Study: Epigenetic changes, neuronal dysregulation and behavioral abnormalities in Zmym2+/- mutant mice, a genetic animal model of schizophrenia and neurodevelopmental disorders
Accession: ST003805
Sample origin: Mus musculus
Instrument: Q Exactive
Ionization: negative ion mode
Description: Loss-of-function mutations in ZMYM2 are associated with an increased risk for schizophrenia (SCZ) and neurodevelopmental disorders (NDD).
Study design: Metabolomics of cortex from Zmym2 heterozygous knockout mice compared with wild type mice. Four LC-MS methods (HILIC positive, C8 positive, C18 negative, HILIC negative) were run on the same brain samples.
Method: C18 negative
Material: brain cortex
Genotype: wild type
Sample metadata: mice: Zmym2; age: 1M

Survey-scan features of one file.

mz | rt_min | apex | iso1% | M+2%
87.925 | 8.21 | 5.5e5 | - | -
109.004 | 8.25 | 1.5e6 | - | -
117.929 | 8.25 | 6.9e5 | - | -
88.988 | 8.25 | 5.8e5 | - | -
188.912 | 8.25 | 3.7e5 | - | -
98.956 | 8.26 | 6.5e5 | - | -
140.986 | 8.27 | 5.5e5 | - | -
114.934 | 8.27 | 3.4e5 | - | -
122.976 | 8.27 | 8.8e5 | - | -
215.165 | 8.28 | 7.2e5 | - | -
347.222 | 8.31 | 7.0e5 | 21 | -
433.220 | 8.31 | 4.1e5 | 19 | -
122.976 | 8.34 | 9.2e5 | - | -
305.082 | 8.34 | 6.4e5 | 22 | -
150.963 | 8.37 | 3.5e5 | - | -
174.956 | 8.37 | 2.0e6 | - | -
117.929 | 8.37 | 7.0e5 | - | -
140.986 | 8.37 | 6.0e5 | - | -
138.970 | 8.37 | 3.8e5 | - | -
152.986 | 8.37 | 3.7e5 | - | -
112.986 | 8.38 | 1.3e6 | - | -
88.988 | 8.38 | 6.3e5 | - | -
98.956 | 8.39 | 6.2e5 | - | -
112.986 | 8.40 | 1.2e6 | - | -
122.976 | 8.40 | 9.4e5 | - | -
88.988 | 8.40 | 5.4e5 | - | -
87.925 | 8.41 | 5.7e5 | - | -
140.986 | 8.41 | 5.6e5 | - | -
146.962 | 8.42 | 3.3e5 | - | -
140.986 | 8.44 | 5.2e5 | - | -
235.133 | 8.44 | 4.8e5 | 14 | -
331.227 | 8.44 | 3.8e5 | 26 | -
349.238 | 8.45 | 6.9e5 | 22 | -
435.236 | 8.45 | 5.1e5 | 28 | -
385.092 | 8.46 | 2.7e6 | 20 | -
112.986 | 8.47 | 1.3e6 | - | -
98.956 | 8.47 | 7.1e5 | - | -
117.019 | 8.47 | 4.4e5 | - | -
122.976 | 8.48 | 9.2e5 | - | -
140.986 | 8.49 | 5.4e5 | - | -
122.976 | 8.50 | 9.4e5 | - | -
122.976 | 8.53 | 9.1e5 | - | -
98.956 | 8.53 | 6.0e5 | - | -
88.988 | 8.53 | 5.5e5 | - | -
87.925 | 8.53 | 5.2e5 | - | -
140.986 | 8.54 | 5.4e5 | - | -
146.962 | 8.56 | 3.3e5 | - | -
117.929 | 8.58 | 7.4e5 | - | -
98.956 | 8.58 | 6.0e5 | - | -
87.925 | 8.58 | 5.4e5 | - | -
88.988 | 8.58 | 5.9e5 | - | -
98.956 | 8.59 | 6.6e5 | - | -
129.976 | 8.59 | 6.1e5 | - | -
150.963 | 8.59 | 3.9e5 | - | -
140.986 | 8.62 | 5.0e5 | - | -
315.181 | 8.63 | 1.4e6 | 18 | 2
122.976 | 8.63 | 9.2e5 | - | -
98.956 | 8.63 | 6.0e5 | - | -
387.286 | 8.64 | 7.5e5 | 21 | -
109.004 | 8.65 | 1.8e6 | - | -
122.976 | 8.65 | 9.3e5 | - | -
98.956 | 8.65 | 6.3e5 | - | -
88.988 | 8.65 | 6.1e5 | - | -
140.986 | 8.65 | 5.2e5 | - | -
88.988 | 8.69 | 5.4e5 | - | -
88.988 | 8.71 | 5.2e5 | - | -
281.142 | 8.71 | 4.8e5 | - | -
88.988 | 8.72 | 5.9e5 | - | -
243.160 | 8.73 | 2.1e6 | 14 | -
122.976 | 8.74 | 9.1e5 | - | -
98.956 | 8.75 | 6.1e5 | - | -
122.976 | 8.76 | 8.8e5 | 3 | -
138.970 | 8.78 | 3.7e5 | - | -
112.986 | 8.78 | 1.3e6 | - | -
122.976 | 8.78 | 9.1e5 | - | -
117.929 | 8.78 | 7.9e5 | - | -
87.925 | 8.78 | 5.3e5 | - | -
140.986 | 8.78 | 5.3e5 | - | -
243.899 | 8.78 | 4.8e5 | - | -
114.934 | 8.78 | 3.4e5 | - | -
514.283 | 8.79 | 1.7e6 | 30 | 4
481.041 | 8.82 | 8.5e5 | 25 | 8
122.976 | 8.85 | 9.4e5 | - | -
122.976 | 8.88 | 9.3e5 | - | -
117.929 | 8.88 | 7.2e5 | - | -
88.988 | 8.88 | 5.4e5 | - | -
122.976 | 8.90 | 9.1e5 | - | -
98.956 | 8.91 | 6.1e5 | - | -
270.207 | 8.91 | 5.9e5 | 14 | -
138.970 | 8.91 | 3.9e5 | - | -
114.934 | 8.92 | 3.4e5 | - | -
122.976 | 8.95 | 1.0e6 | - | -
117.929 | 8.95 | 7.8e5 | - | -
98.956 | 8.95 | 6.1e5 | - | -
88.988 | 8.95 | 5.9e5 | - | -
140.986 | 8.95 | 5.6e5 | - | -
281.142 | 8.95 | 4.5e5 | 14 | -
122.976 | 8.96 | 9.8e5 | - | -
88.988 | 8.96 | 5.5e5 | - | -
117.019 | 8.96 | 3.9e5 | - | -
